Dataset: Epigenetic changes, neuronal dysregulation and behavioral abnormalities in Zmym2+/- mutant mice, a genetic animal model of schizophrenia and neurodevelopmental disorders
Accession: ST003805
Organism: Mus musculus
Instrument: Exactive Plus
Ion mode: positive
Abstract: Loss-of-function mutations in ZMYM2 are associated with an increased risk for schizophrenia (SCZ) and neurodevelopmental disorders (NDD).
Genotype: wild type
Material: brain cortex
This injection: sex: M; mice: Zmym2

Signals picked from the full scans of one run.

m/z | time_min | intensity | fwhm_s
507.403 | 7.82 | 1.1e5 | 10
433.365 | 7.82 | 8.2e4 | 7
675.543 | 7.84 | 1.8e5 | 4
444.420 | 7.86 | 1.5e5 | 5
493.424 | 7.86 | 7.8e4 | 9
522.597 | 7.91 | 3.1e5 | 5
697.486 | 7.91 | 7.6e4 | 5
226.951 | 7.93 | 1.0e5 | 46
481.366 | 7.94 | 1.1e5 | 4
460.436 | 7.95 | 3.8e5 | 3
443.409 | 7.95 | 2.5e5 | 3
500.468 | 7.96 | 1.3e5 | 15
726.504 | 7.96 | 8.8e4 | 4
780.529 | 7.96 | 8.5e4 | 3
963.958 | 7.96 | 2.0e5 | 4
474.452 | 7.96 | 1.1e5 | 4
678.474 | 7.96 | 9.4e4 | 3
449.375 | 7.97 | 9.3e4 | 4
794.920 | 7.97 | 8.8e4 | 4
936.520 | 7.97 | 3.9e5 | 3
952.466 | 7.97 | 3.2e5 | 4
949.458 | 7.97 | 1.9e5 | 4
938.467 | 7.97 | 1.6e5 | 3
929.010 | 7.97 | 1.3e5 | 4
939.004 | 7.97 | 1.0e5 | 3
706.528 | 7.97 | 8.4e4 | 8
292.103 | 7.97 | 8.4e4 | 4
772.938 | 7.97 | 4.5e5 | 4
941.474 | 7.97 | 4.4e5 | 3
928.007 | 7.97 | 2.4e5 | 4
930.484 | 7.97 | 2.3e5 | 3
963.456 | 7.97 | 2.0e5 | 4
654.379 | 7.97 | 9.1e4 | 36
510.488 | 7.97 | 8.1e4 | 3
783.928 | 7.97 | 7.5e4 | 3
366.139 | 7.98 | 2.0e5 | 4
960.448 | 7.98 | 1.9e5 | 3
532.470 | 7.98 | 1.7e5 | 3
274.092 | 7.98 | 1.4e5 | 4
805.910 | 7.98 | 8.4e4 | 3
1005.946 | 7.98 | 7.7e4 | 4
454.156 | 7.98 | 8.7e4 | 3
701.559 | 8.00 | 2.5e5 | 5
721.585 | 8.01 | 2.3e5 | 3
519.439 | 8.01 | 8.6e4 | 5
429.373 | 8.03 | 1.3e5 | 4
452.363 | 8.03 | 1.1e5 | 4
430.378 | 8.03 | 1.5e5 | 3
425.399 | 8.04 | 1.6e5 | 14
728.523 | 8.05 | 1.3e5 | 4
692.522 | 8.05 | 4.1e5 | 3
800.519 | 8.08 | 1.0e5 | 4
902.494 | 8.09 | 2.9e5 | 4
924.476 | 8.09 | 1.7e5 | 4
475.378 | 8.09 | 1.3e5 | 6
736.491 | 8.09 | 1.9e5 | 3
442.426 | 8.09 | 8.2e4 | 12
719.570 | 8.10 | 3.2e5 | 3
689.558 | 8.10 | 8.3e4 | 3
457.271 | 8.12 | 1.5e5 | 33
726.588 | 8.13 | 9.7e4 | 4
558.486 | 8.13 | 6.2e5 | 4
536.504 | 8.13 | 2.5e5 | 3
732.544 | 8.13 | 1.8e5 | 11
856.512 | 8.14 | 4.7e5 | 4
518.493 | 8.14 | 1.0e5 | 4
878.494 | 8.14 | 8.3e4 | 3
806.543 | 8.15 | 1.3e5 | 4
832.512 | 8.15 | 1.2e5 | 4
776.520 | 8.16 | 8.8e4 | 4
828.555 | 8.16 | 8.0e4 | 4
776.232 | 8.17 | 1.7e5 | 3
544.458 | 8.17 | 1.4e5 | 5
549.413 | 8.17 | 9.6e4 | 6
638.608 | 8.17 | 7.5e4 | 4
900.560 | 8.17 | 1.2e5 | 3
668.619 | 8.17 | 1.6e5 | 4
594.582 | 8.17 | 7.2e4 | 4
441.394 | 8.18 | 1.5e5 | 8
786.506 | 8.18 | 8.3e4 | 4
766.539 | 8.18 | 7.3e4 | 4
681.549 | 8.20 | 8.1e4 | 5
444.420 | 8.20 | 7.1e4 | 4
509.505 | 8.20 | 3.1e5 | 5
718.538 | 8.22 | 5.4e5 | 13
680.547 | 8.22 | 1.4e5 | 6
700.573 | 8.23 | 1.1e5 | 4
882.528 | 8.23 | 4.7e5 | 4
722.554 | 8.23 | 4.2e5 | 4
764.565 | 8.24 | 4.4e5 | 5
252.045 | 8.24 | 2.9e5 | 41
479.408 | 8.24 | 2.2e5 | 5
904.510 | 8.24 | 7.3e4 | 4
742.583 | 8.24 | 1.4e5 | 4
746.578 | 8.24 | 7.4e4 | 5
514.483 | 8.25 | 1.0e5 | 12
554.514 | 8.25 | 7.7e4 | 26
806.472 | 8.25 | 7.3e4 | 3
765.568 | 8.25 | 2.3e5 | 5
784.488 | 8.25 | 1.6e5 | 5
576.497 | 8.26 | 1.3e5 | 4
455.410 | 8.26 | 1.2e5 | 5
626.216 | 8.28 | 1.8e5 | 3
288.922 | 8.28 | 1.0e5 | 50
826.536 | 8.30 | 4.1e5 | 7
905.514 | 8.30 | 2.6e5 | 4
829.472 | 8.30 | 1.2e5 | 3
911.513 | 8.30 | 1.2e5 | 6
714.505 | 8.30 | 1.0e5 | 3
927.497 | 8.30 | 1.0e5 | 4
623.503 | 8.30 | 3.6e5 | 3
745.497 | 8.30 | 2.9e5 | 3
764.591 | 8.30 | 2.6e5 | 3
624.505 | 8.30 | 2.4e5 | 2
725.512 | 8.30 | 1.2e5 | 2
790.491 | 8.30 | 1.2e5 | 3
797.431 | 8.30 | 1.0e5 | 4
787.481 | 8.30 | 9.9e4 | 2
807.477 | 8.30 | 9.7e4 | 4
765.527 | 8.30 | 8.8e4 | 4
850.456 | 8.30 | 8.5e4 | 3
729.021 | 8.31 | 5.3e5 | 2
840.534 | 8.31 | 5.0e5 | 3
584.451 | 8.31 | 8.0e4 | 10
741.519 | 8.31 | 7.6e4 | 1
796.930 | 8.31 | 2.5e5 | 3
372.746 | 8.31 | 2.1e5 | 3
717.529 | 8.31 | 1.8e5 | 3
884.532 | 8.31 | 1.2e5 | 8
835.406 | 8.31 | 1.0e5 | 2
882.454 | 8.31 | 8.1e4 | 3
881.486 | 8.31 | 8.1e4 | 2
887.512 | 8.32 | 1.9e5 | 6
807.922 | 8.32 | 1.4e5 | 4
775.952 | 8.32 | 1.4e5 | 3
744.493 | 8.32 | 7.1e5 | 3
739.509 | 8.32 | 5.7e5 | 5
692.918 | 8.32 | 2.4e5 | 4
798.512 | 8.32 | 1.4e5 | 3
986.532 | 8.32 | 1.0e5 | 3
793.923 | 8.32 | 8.8e4 | 4
846.397 | 8.32 | 8.1e4 | 3
683.915 | 8.32 | 7.6e4 | 2
776.433 | 8.32 | 7.5e4 | 2
344.316 | 8.32 | 7.2e4 | 7
795.927 | 8.33 | 5.6e5 | 3
784.936 | 8.33 | 5.3e5 | 3
806.918 | 8.33 | 3.2e5 | 3
792.917 | 8.33 | 2.4e5 | 3
764.940 | 8.33 | 2.1e5 | 3
760.489 | 8.33 | 1.6e5 | 3
786.477 | 8.33 | 1.5e5 | 3
274.092 | 8.33 | 1.2e5 | 4
765.594 | 8.33 | 1.1e5 | 3
766.030 | 8.33 | 1.0e5 | 3
782.464 | 8.33 | 1.0e5 | 6
707.624 | 8.33 | 9.0e4 | 3
814.900 | 8.33 | 8.8e4 | 4
365.277 | 8.33 | 8.4e4 | 19
815.035 | 8.33 | 8.0e4 | 2
858.501 | 8.33 | 3.0e5 | 3
766.578 | 8.33 | 1.5e5 | 4
803.910 | 8.33 | 1.3e5 | 4
734.569 | 8.33 | 1.2e5 | 4
717.228 | 8.33 | 8.8e4 | 3
292.102 | 8.33 | 7.8e4 | 3
536.437 | 8.33 | 7.7e4 | 6
985.527 | 8.34 | 1.6e5 | 3
849.405 | 8.34 | 8.2e4 | 4
824.554 | 8.34 | 2.9e5 | 3
750.506 | 8.34 | 1.8e5 | 3
716.227 | 8.34 | 1.1e5 | 4
880.483 | 8.34 | 1.1e5 | 2
744.597 | 8.34 | 4.5e5 | 3
830.495 | 8.34 | 2.2e5 | 4
727.037 | 8.34 | 1.2e5 | 3
868.520 | 8.34 | 1.1e5 | 4
812.545 | 8.35 | 9.4e4 | 2
793.556 | 8.35 | 4.8e5 | 4
369.351 | 8.35 | 3.1e5 | 8
553.423 | 8.35 | 2.2e5 | 5
741.530 | 8.35 | 1.7e5 | 3
811.536 | 8.35 | 1.1e5 | 3
530.478 | 8.35 | 8.3e4 | 8
831.498 | 8.36 | 1.3e5 | 3
852.476 | 8.36 | 1.2e5 | 4
495.441 | 8.36 | 9.0e4 | 7
776.580 | 8.36 | 8.7e4 | 6
371.264 | 8.36 | 7.3e4 | 3
492.441 | 8.37 | 1.8e5 | 4
752.518 | 8.37 | 1.7e5 | 3
890.574 | 8.37 | 9.9e4 | 2
497.396 | 8.37 | 9.1e4 | 6
562.519 | 8.37 | 8.3e4 | 8
547.399 | 8.37 | 7.3e5 | 4
731.541 | 8.37 | 5.7e5 | 4
569.381 | 8.37 | 4.4e5 | 4
578.441 | 8.37 | 2.2e5 | 4
639.495 | 8.37 | 1.5e5 | 6
477.369 | 8.37 | 1.3e5 | 17
394.295 | 8.37 | 1.2e5 | 54
888.516 | 8.37 | 9.4e4 | 6
900.990 | 8.37 | 8.8e4 | 2
542.478 | 8.37 | 8.4e4 | 5
658.525 | 8.37 | 7.6e4 | 9
903.496 | 8.38 | 7.0e5 | 3
897.479 | 8.38 | 2.5e5 | 4
965.466 | 8.38 | 8.7e4 | 3
760.514 | 8.38 | 1.9e5 | 5
988.474 | 8.38 | 1.9e5 | 4
535.433 | 8.38 | 1.7e5 | 8
506.457 | 8.38 | 8.7e4 | 4
575.503 | 8.38 | 8.4e4 | 5
744.553 | 8.38 | 6.9e5 | 4
678.542 | 8.38 | 1.0e5 | 3
736.582 | 8.38 | 9.6e4 | 3
585.356 | 8.38 | 7.7e4 | 5
764.542 | 8.38 | 7.6e4 | 2
450.358 | 8.39 | 6.4e5 | 60
852.551 | 8.40 | 5.8e5 | 6
961.529 | 8.40 | 2.8e5 | 3
834.503 | 8.40 | 2.5e5 | 3
439.414 | 8.40 | 1.8e5 | 8
521.455 | 8.40 | 7.7e4 | 3
568.530 | 8.40 | 7.1e4 | 7
727.591 | 8.40 | 1.1e5 | 7
502.483 | 8.40 | 8.8e4 | 4
720.562 | 8.41 | 3.8e5 | 3
451.361 | 8.41 | 1.9e5 | 57
493.423 | 8.41 | 1.8e5 | 5
245.132 | 8.41 | 1.5e5 | 55
741.492 | 8.41 | 1.4e5 | 3
937.530 | 8.41 | 1.3e5 | 5
856.486 | 8.41 | 1.1e5 | 4
456.441 | 8.41 | 1.0e5 | 7
778.535 | 8.41 | 4.0e5 | 11
810.502 | 8.41 | 2.3e5 | 4
572.502 | 8.41 | 1.0e5 | 4
832.485 | 8.41 | 9.4e4 | 4
607.391 | 8.41 | 8.8e4 | 3
414.357 | 8.41 | 8.6e4 | 14
550.520 | 8.41 | 7.7e4 | 2
523.472 | 8.41 | 7.2e4 | 5
726.588 | 8.42 | 2.2e5 | 7
784.512 | 8.42 | 4.6e5 | 4
793.499 | 8.42 | 2.4e5 | 3
425.399 | 8.42 | 2.1e5 | 6
602.513 | 8.42 | 8.1e4 | 6
815.478 | 8.43 | 8.9e4 | 3
863.513 | 8.43 | 8.5e4 | 5
788.548 | 8.44 | 4.8e5 | 2
784.574 | 8.44 | 4.0e5 | 5
764.558 | 8.44 | 2.4e5 | 3
779.539 | 8.44 | 2.0e5 | 12
794.503 | 8.44 | 1.1e5 | 3
426.402 | 8.44 | 7.7e4 | 3
690.542 | 8.44 | 7.5e4 | 3
914.533 | 8.45 | 1.1e5 | 2
889.530 | 8.45 | 9.2e4 | 2
806.493 | 8.45 | 8.8e4 | 4
741.523 | 8.45 | 8.7e4 | 2
809.581 | 8.45 | 1.6e5 | 1
591.378 | 8.45 | 1.3e5 | 1
926.574 | 8.45 | 1.2e5 | 4
833.493 | 8.45 | 1.0e5 | 5
908.467 | 8.45 | 8.7e4 | 4
542.441 | 8.45 | 7.8e4 | 12
866.549 | 8.46 | 5.0e5 | 4
771.513 | 8.46 | 4.9e5 | 5
876.472 | 8.46 | 1.3e5 | 5
272.295 | 8.46 | 1.3e5 | 110
649.518 | 8.46 | 9.5e4 | 1
745.050 | 8.46 | 9.4e4 | 2
785.578 | 8.46 | 9.2e4 | 5
794.013 | 8.46 | 9.0e4 | 2
804.040 | 8.46 | 7.2e4 | 2
386.255 | 8.46 | 1.3e5 | 5
792.611 | 8.46 | 1.1e5 | 6
794.566 | 8.46 | 9.4e4 | 3
896.539 | 8.46 | 7.6e4 | 1
817.510 | 8.46 | 1.2e5 | 2
881.587 | 8.46 | 1.0e5 | 4
776.580 | 8.46 | 9.8e4 | 5
744.046 | 8.47 | 4.7e5 | 4
790.605 | 8.47 | 4.9e5 | 7
867.551 | 8.47 | 2.6e5 | 4
812.491 | 8.47 | 1.6e5 | 4
712.490 | 8.47 | 1.5e5 | 3
528.498 | 8.47 | 1.2e5 | 4
751.525 | 8.47 | 1.2e5 | 2
787.508 | 8.47 | 9.5e4 | 2
230.247 | 8.47 | 8.4e4 | 11
728.603 | 8.48 | 6.9e5 | 3
750.583 | 8.48 | 3.7e5 | 2
385.753 | 8.48 | 3.3e5 | 3
855.487 | 8.48 | 1.7e5 | 4
523.519 | 8.48 | 9.8e4 | 5
739.508 | 8.48 | 9.4e4 | 3
909.472 | 8.48 | 8.7e4 | 3
400.341 | 8.48 | 8.6e4 | 10
566.213 | 8.48 | 7.4e4 | 2
776.521 | 8.48 | 1.8e5 | 4
773.584 | 8.48 | 1.5e5 | 3
723.518 | 8.49 | 1.9e5 | 3
810.564 | 8.49 | 1.8e5 | 3
692.513 | 8.49 | 1.3e5 | 3
441.393 | 8.49 | 9.2e4 | 2
444.368 | 8.49 | 8.3e4 | 11
890.509 | 8.49 | 8.1e4 | 2
441.357 | 8.49 | 8.1e4 | 3
657.234 | 8.49 | 7.5e4 | 4
791.609 | 8.49 | 2.8e5 | 5
878.492 | 8.49 | 2.6e5 | 3
576.475 | 8.49 | 2.6e5 | 3
710.592 | 8.49 | 2.2e5 | 3
1098.013 | 8.49 | 1.6e5 | 2
470.384 | 8.49 | 1.1e5 | 5
761.587 | 8.49 | 8.5e4 | 5
369.300 | 8.49 | 7.2e4 | 14
428.410 | 8.49 | 7.1e4 | 3
856.509 | 8.50 | 5.9e5 | 4
819.573 | 8.50 | 2.4e5 | 5
786.505 | 8.50 | 1.6e5 | 3
852.519 | 8.50 | 1.6e5 | 2
924.493 | 8.50 | 1.2e5 | 6
357.299 | 8.50 | 7.6e4 | 12
500.394 | 8.50 | 7.3e4 | 3
842.524 | 8.50 | 2.2e5 | 6
434.275 | 8.50 | 1.8e5 | 4
612.483 | 8.50 | 7.1e4 | 2
521.512 | 8.50 | 4.1e5 | 3
777.525 | 8.50 | 1.0e5 | 3
668.346 | 8.50 | 9.4e4 | 3
929.512 | 8.51 | 6.4e5 | 3
1014.490 | 8.51 | 1.1e5 | 3
883.528 | 8.51 | 8.0e4 | 2
682.560 | 8.51 | 7.6e4 | 3
753.052 | 8.52 | 3.3e5 | 3
272.258 | 8.52 | 9.4e4 | 13
472.399 | 8.52 | 8.0e4 | 11
297.242 | 8.52 | 7.1e4 | 3
778.595 | 8.52 | 3.1e5 | 3
923.496 | 8.53 | 2.1e5 | 5
738.506 | 8.53 | 1.8e5 | 4
839.014 | 8.53 | 1.1e5 | 3
241.216 | 8.53 | 8.2e4 | 4
749.616 | 8.53 | 2.2e5 | 4
842.021 | 8.53 | 2.1e5 | 2
786.529 | 8.53 | 2.0e5 | 2
727.572 | 8.53 | 1.8e5 | 1
384.272 | 8.53 | 1.2e5 | 3
833.583 | 8.53 | 9.3e4 | 3
841.044 | 8.53 | 9.3e4 | 1
488.468 | 8.53 | 7.2e4 | 4
749.037 | 8.54 | 4.0e5 | 2
928.505 | 8.54 | 2.1e5 | 3
561.449 | 8.54 | 8.2e4 | 4
548.504 | 8.54 | 1.4e5 | 67
672.538 | 8.54 | 7.8e4 | 3
906.525 | 8.54 | 5.7e5 | 3
827.511 | 8.54 | 4.2e5 | 2
732.641 | 8.54 | 3.6e5 | 7
748.534 | 8.54 | 2.6e5 | 2
738.043 | 8.54 | 2.0e5 | 3
790.060 | 8.54 | 2.0e5 | 3
758.508 | 8.54 | 2.0e5 | 2
288.280 | 8.54 | 1.1e5 | 1
706.591 | 8.55 | 4.1e5 | 3
762.600 | 8.55 | 3.7e5 | 3
733.611 | 8.55 | 3.4e5 | 7
285.242 | 8.55 | 1.3e5 | 2
244.462 | 8.55 | 9.0e4 | 7
896.539 | 8.55 | 6.9e5 | 3
795.574 | 8.55 | 5.0e5 | 4
746.575 | 8.55 | 4.5e5 | 4
771.571 | 8.55 | 2.4e5 | 3
940.561 | 8.55 | 1.9e5 | 3
740.516 | 8.55 | 1.2e5 | 2
343.212 | 8.55 | 9.3e4 | 72
781.051 | 8.56 | 6.7e5 | 3
785.543 | 8.56 | 2.6e5 | 2
775.054 | 8.56 | 2.3e5 | 2
696.647 | 8.56 | 2.0e5 | 2
490.425 | 8.56 | 1.2e5 | 3
832.510 | 8.56 | 1.1e5 | 1
430.390 | 8.56 | 1.1e5 | 1
826.041 | 8.56 | 2.1e5 | 1
808.028 | 8.57 | 2.3e5 | 2
551.502 | 8.58 | 4.8e5 | 4
422.762 | 8.58 | 4.7e5 | 3
746.512 | 8.58 | 4.5e5 | 5
304.284 | 8.58 | 1.9e5 | 119
804.516 | 8.59 | 4.4e5 | 3
818.520 | 8.59 | 2.8e5 | 3
552.507 | 8.59 | 2.6e5 | 3
623.501 | 8.59 | 5.7e5 | 3
822.601 | 8.59 | 3.7e5 | 3
807.634 | 8.60 | 6.9e5 | 4
802.476 | 8.60 | 6.6e5 | 4
783.997 | 8.60 | 4.4e5 | 2
